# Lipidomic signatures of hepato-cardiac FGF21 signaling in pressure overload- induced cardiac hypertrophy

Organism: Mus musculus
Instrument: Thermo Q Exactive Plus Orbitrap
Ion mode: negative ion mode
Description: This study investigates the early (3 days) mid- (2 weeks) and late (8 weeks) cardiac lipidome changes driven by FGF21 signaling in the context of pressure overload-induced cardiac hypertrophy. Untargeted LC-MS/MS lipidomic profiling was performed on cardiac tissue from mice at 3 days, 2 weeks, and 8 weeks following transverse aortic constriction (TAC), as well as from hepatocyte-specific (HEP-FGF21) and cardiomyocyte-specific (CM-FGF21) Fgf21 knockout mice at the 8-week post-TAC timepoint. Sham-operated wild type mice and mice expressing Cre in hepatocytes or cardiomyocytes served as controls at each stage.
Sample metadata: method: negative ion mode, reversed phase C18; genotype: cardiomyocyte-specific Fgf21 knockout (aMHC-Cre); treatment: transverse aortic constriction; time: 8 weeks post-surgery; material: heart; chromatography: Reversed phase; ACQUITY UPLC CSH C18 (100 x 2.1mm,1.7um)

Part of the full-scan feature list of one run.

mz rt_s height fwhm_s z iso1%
860.5912 368 2.1e5 21 - -
240.8249 368 1.6e5 10 - -
248.8256 368 1.1e5 10 - -
334.8554 368 1.1e5 9 - -
772.5300 368 8.9e4 4 1 68
804.5557 368 6.2e4 10 - -
243.8239 369 1.9e5 9 - -
201.8581 369 1.5e5 10 - -
336.8562 369 1.4e5 9 - -
242.8232 369 1.1e5 9 - -
199.8501 369 1.1e5 9 - -
245.8242 369 1.1e5 9 - -
208.8483 369 9.4e4 11 - -
930.4604 369 8.3e4 8 - -
474.2862 369 7.6e4 13 - -
335.8563 369 7.5e4 6 - -
371.0152 369 6.3e4 19 - -
691.0426 369 6.2e4 10 - -
216.8531 369 6.1e4 6 - -
731.6226 369 6.0e4 9 - -
937.4543 370 3.1e5 8 1 55
209.8490 370 1.7e5 10 - -
210.8476 370 1.7e5 7 - -
182.8555 370 1.2e5 9 - -
150.8882 370 1.1e5 10 - -
179.8559 370 1.1e5 10 - -
219.1132 370 1.1e5 20 - -
258.9008 370 1.0e5 9 - -
659.5141 370 7.8e4 6 - -
870.4387 370 7.6e4 6 1 68
700.4933 370 7.3e4 5 - -
338.8579 370 6.5e4 5 - -
166.0861 370 6.3e4 19 - -
206.8499 370 1.5e5 10 - -
709.6472 370 1.2e5 17 - -
856.5119 370 1.0e5 8 1 64
211.8492 370 9.8e4 8 - -
1012.4107 370 9.1e4 6 - -
161.9124 370 9.1e4 9 - -
1009.4112 370 7.8e4 5 1 77
339.0083 370 7.4e4 17 - -
413.0261 370 6.9e4 17 - -
156.0653 370 6.4e4 18 - -
173.0807 370 6.1e4 11 - -
992.4610 371 1.3e5 6 1 63
212.8449 371 7.3e4 8 - -
330.8574 371 7.1e4 11 - -
235.1448 371 6.3e4 16 - -
184.8576 371 6.3e4 9 - -
1006.4120 371 6.2e4 3 - -
177.8588 372 2.7e5 10 - -
212.8486 372 2.2e5 12 - -
242.9056 372 2.1e5 9 - -
180.8549 372 1.0e5 9 - -
381.0197 372 9.1e4 12 - -
861.5930 372 8.2e4 17 - -
760.5226 372 7.6e4 11 - -
205.8769 372 6.9e4 9 - -
535.0218 372 6.4e4 17 - -
178.8577 373 3.1e5 8 - -
246.8236 373 2.7e5 9 - -
174.8598 373 2.7e5 10 - -
810.5664 373 2.6e5 8 1 53
244.8227 373 1.9e5 9 - -
176.8583 373 1.4e5 8 - -
207.8777 373 9.9e4 10 - -
221.1289 373 9.5e4 18 - -
333.8564 373 8.5e4 9 - -
214.8457 373 8.4e4 9 - -
559.0411 373 6.7e4 18 - -
201.8790 373 6.5e4 7 - -
832.4237 373 6.0e4 6 - -
791.7075 373 4.0e5 9 1 36
182.8605 373 1.8e5 10 - -
210.8478 373 1.8e5 6 - -
179.8590 373 1.7e5 9 - -
230.9880 373 7.7e4 10 - -
204.8781 373 6.3e4 9 - -
746.6145 374 1.9e5 19 - -
214.8507 374 1.2e5 10 - -
545.0252 374 7.7e4 19 - -
860.5457 374 7.6e4 5 - -
395.0155 374 6.3e4 20 - -
533.0424 374 6.2e4 3 - -
788.6893 374 6.1e4 5 - -
361.0139 375 7.2e4 10 - -
399.0104 375 7.0e4 11 - -
709.0327 375 6.2e4 6 - -
789.6955 376 2.4e5 10 - -
187.9407 376 7.0e4 7 - -
1061.4317 376 1.6e5 5 - -
299.0160 376 8.4e4 14 - -
850.5403 377 1.2e5 7 - -
902.5911 378 3.6e5 7 1 85
780.5182 379 3.7e5 13 - -
861.5495 379 3.3e5 4 - -
816.5327 379 2.5e5 7 - -
1062.4318 379 2.0e5 5 1 94
830.4961 379 1.9e5 8 - -
309.1742 379 1.3e5 6 - -
591.0471 379 9.0e4 11 - -
940.5373 380 1.7e5 11 - -
767.5420 382 3.2e5 6 - -
848.5452 382 2.1e5 7 1 54
910.4384 382 1.9e5 12 - -
796.5288 382 1.8e5 8 - -
255.2326 382 1.4e5 8 - -
202.9962 382 7.2e4 24 - -
911.4375 382 3.0e5 14 1 57
975.4898 382 1.8e5 10 - -
974.4906 382 9.6e4 4 - -
513.0191 382 9.4e4 19 - -
249.0173 382 6.0e4 10 - -
860.4394 383 3.3e5 8 1 51
178.8574 383 2.8e5 4 - -
843.5515 383 1.7e5 14 - -
210.8477 384 2.0e5 4 - -
767.5429 384 1.9e5 2 - -
218.9879 384 1.4e5 19 - -
214.8456 384 1.2e5 2 - -
609.0383 384 1.1e5 5 - -
250.9945 384 9.9e4 3 - -
941.5413 384 8.8e4 9 - -
846.4387 385 2.3e5 6 - -
792.5554 385 2.3e5 9 1 49
726.6453 385 1.1e5 6 - -
487.0207 385 1.0e5 40 - -
267.0096 385 9.8e4 16 - -
176.8575 385 9.5e4 6 - -
214.9929 385 8.4e4 28 - -
820.4229 385 1.6e5 7 1 44
339.0080 385 8.8e4 15 - -
236.9951 385 8.3e4 7 - -
211.8490 385 8.1e4 12 - -
819.5379 385 7.8e4 6 - -
178.8576 386 2.3e5 5 - -
844.5957 386 1.7e5 11 1 48
188.9970 386 1.1e5 32 - -
869.5665 386 9.9e4 8 - -
966.5537 386 9.0e4 7 1 90
351.0087 386 8.4e4 7 - -
742.6323 386 8.3e4 4 - -
387.0267 386 8.3e4 9 - -
178.8872 386 7.8e4 7 - -
469.0293 386 7.0e4 9 - -
236.9297 386 6.2e4 7 - -
158.8917 387 3.0e5 6 - -
244.8227 387 1.2e5 8 - -
246.8235 387 1.1e5 9 - -
242.9055 387 9.4e4 6 - -
240.8248 387 7.4e4 7 - -
509.0239 387 6.9e4 4 - -
920.5653 387 6.0e4 5 - -
210.8478 388 1.6e5 4 - -
179.8589 388 1.4e5 16 - -
206.8499 388 1.4e5 15 - -
214.8506 388 1.2e5 11 - -
709.6471 388 1.1e5 7 - -
221.1289 388 8.5e4 6 - -
174.9549 388 8.3e4 10 - -
241.0100 388 7.7e4 5 - -
229.0088 388 7.3e4 7 - -
317.0066 388 7.3e4 5 - -
337.0295 388 6.8e4 7 - -
180.8584 389 3.7e5 11 - -
580.4948 389 2.3e5 7 1 39
886.4551 389 1.7e5 7 - -
527.0345 389 1.2e5 12 - -
311.1639 389 1.1e5 7 - -
233.0037 389 9.1e4 9 - -
355.0204 389 9.0e4 11 - -
242.8231 389 7.5e4 6 - -
577.0310 389 7.0e4 10 - -
336.8559 389 6.8e4 7 - -
201.8581 389 6.7e4 9 - -
178.8575 390 2.7e5 6 - -
212.8485 390 2.4e5 12 - -
936.4551 390 2.0e5 7 - -
746.6145 390 1.5e5 9 - -
856.5113 390 1.1e5 7 - -
200.9971 390 1.0e5 37 - -
651.0485 390 9.3e4 8 - -
760.5173 390 9.2e4 12 - -
283.0010 390 8.4e4 5 - -
669.0393 390 6.0e4 7 - -
176.8580 391 1.3e5 11 - -
363.0292 391 9.9e4 7 - -
866.5829 391 9.9e4 6 - -
202.9928 391 6.5e4 7 - -
629.0261 391 6.2e4 10 - -
904.4441 392 2.8e5 9 1 66
922.3994 392 2.6e5 6 - -
919.4006 392 2.4e5 6 1 43
243.0771 392 1.2e5 11 - -
413.0259 392 1.1e5 14 - -
839.6185 392 1.0e5 5 - -
589.0315 392 9.2e4 7 - -
495.0287 392 9.0e4 13 - -
559.0410 392 8.7e4 27 - -
939.4570 392 8.0e4 7 - -
